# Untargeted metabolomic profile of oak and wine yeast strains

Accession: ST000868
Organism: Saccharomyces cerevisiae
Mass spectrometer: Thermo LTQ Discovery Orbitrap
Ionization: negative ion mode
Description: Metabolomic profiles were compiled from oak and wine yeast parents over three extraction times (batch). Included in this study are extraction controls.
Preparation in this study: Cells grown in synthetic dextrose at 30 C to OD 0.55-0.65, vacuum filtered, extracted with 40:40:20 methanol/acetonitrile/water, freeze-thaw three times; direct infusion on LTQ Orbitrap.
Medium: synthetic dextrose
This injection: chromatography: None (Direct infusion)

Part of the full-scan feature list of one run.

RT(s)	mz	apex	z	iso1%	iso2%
13	127.052	1.0e5	-	-	-
13	125.025	9.6e4	-	-	-
13	108.997	9.1e4	-	-	-
13	276.848	7.9e4	-	-	-
13	302.967	7.6e4	-	-	-
13	292.822	6.7e4	-	-	-
13	187.042	6.2e4	-	-	-
13	173.094	5.0e4	-	-	-
13	321.211	4.0e4	-	-	-
13	425.258	3.4e4	-	-	-
13	287.977	2.8e4	-	-	-
13	197.040	2.3e4	-	-	-
14	146.046	1.4e6	-	-	-
14	145.062	1.2e6	1	5	-
14	247.064	1.3e5	-	-	-
14	154.063	9.8e4	-	-	-
14	326.110	8.4e4	-	-	-
14	183.018	6.6e4	-	-	-
14	215.033	6.1e4	-	-	-
14	96.978	4.4e4	-	-	-
14	277.074	3.8e4	-	-	-
14	281.979	3.7e4	-	-	-
14	139.008	3.4e4	-	-	-
14	325.126	2.8e5	-	-	-
14	134.917	1.4e5	-	-	-
14	118.051	9.8e4	-	-	-
14	303.952	7.0e4	-	-	-
14	153.017	5.3e4	-	-	-
14	232.903	4.1e4	-	-	-
14	783.527	3.3e4	-	-	-
14	266.005	3.0e4	-	-	-
14	290.871	2.9e4	-	-	-
15	179.057	7.6e5	1	5	-
15	359.120	3.4e5	1	13	-
15	141.018	8.8e4	-	-	-
15	156.991	8.5e4	-	-	-
15	344.033	8.1e4	-	-	-
15	174.078	5.8e4	-	-	-
15	336.962	5.7e4	-	-	-
15	212.045	4.3e4	-	-	-
15	184.002	1.6e5	-	-	-
15	216.125	3.9e4	-	-	-
16	283.030	9.5e4	-	-	-
16	167.044	7.8e4	-	-	-
16	228.920	5.1e4	-	-	-
16	361.007	3.8e4	-	-	-
16	143.036	1.3e5	-	-	-
16	104.036	8.2e4	-	-	-
16	131.036	4.7e4	-	-	-
16	240.881	2.5e4	-	-	-
17	161.046	1.6e5	-	-	-
17	195.886	6.7e4	-	-	-
17	196.071	3.8e4	-	-	-
17	94.981	2.4e6	-	-	-
17	281.108	1.1e5	-	-	-
17	252.886	6.3e4	-	-	-
17	290.842	4.9e4	-	-	-
17	158.971	4.9e4	-	-	-
17	256.855	4.5e4	-	-	-
17	268.860	3.5e4	-	-	-
18	680.548	3.2e4	-	-	-
18	197.089	2.5e4	-	-	-
18	251.098	4.4e4	-	-	-
19	216.955	4.1e4	-	-	-
19	356.906	3.0e4	-	-	-
21	147.068	4.9e4	-	-	-
21	308.928	4.7e4	-	-	-
21	211.061	4.5e4	-	-	-
22	252.961	4.4e4	-	-	-
22	198.906	8.9e4	-	-	-
22	399.830	3.7e4	-	-	-
23	783.526	3.4e4	-	-	-
23	101.061	2.6e4	-	-	-
23	320.844	1.1e5	-	-	-
23	354.832	4.8e4	-	-	-
23	66.085	3.0e4	-	-	-
24	332.852	9.0e4	-	-	-
24	196.963	6.4e4	-	-	-
24	154.916	5.0e4	-	-	-
24	235.042	3.7e4	-	-	-
24	398.793	2.7e4	-	-	-
24	236.862	2.4e5	-	-	-
24	342.826	1.7e5	-	-	-
24	358.800	7.5e4	-	-	-
24	318.901	7.5e4	-	-	-
24	132.937	5.6e4	-	-	-
24	225.008	4.9e4	-	-	-
24	699.531	4.5e4	-	-	-
24	308.837	3.9e4	-	-	-
24	404.826	3.1e4	-	-	-
24	356.903	2.7e4	-	-	-
25	317.161	3.6e4	-	-	-
25	248.870	3.5e4	-	-	-
25	298.865	3.2e4	-	-	-
25	220.888	7.7e5	-	-	-
25	160.950	2.5e5	-	-	-
25	116.960	2.1e5	-	-	-
25	254.875	1.8e5	-	-	-
25	145.099	5.7e4	-	-	-
25	348.827	3.7e4	-	-	-
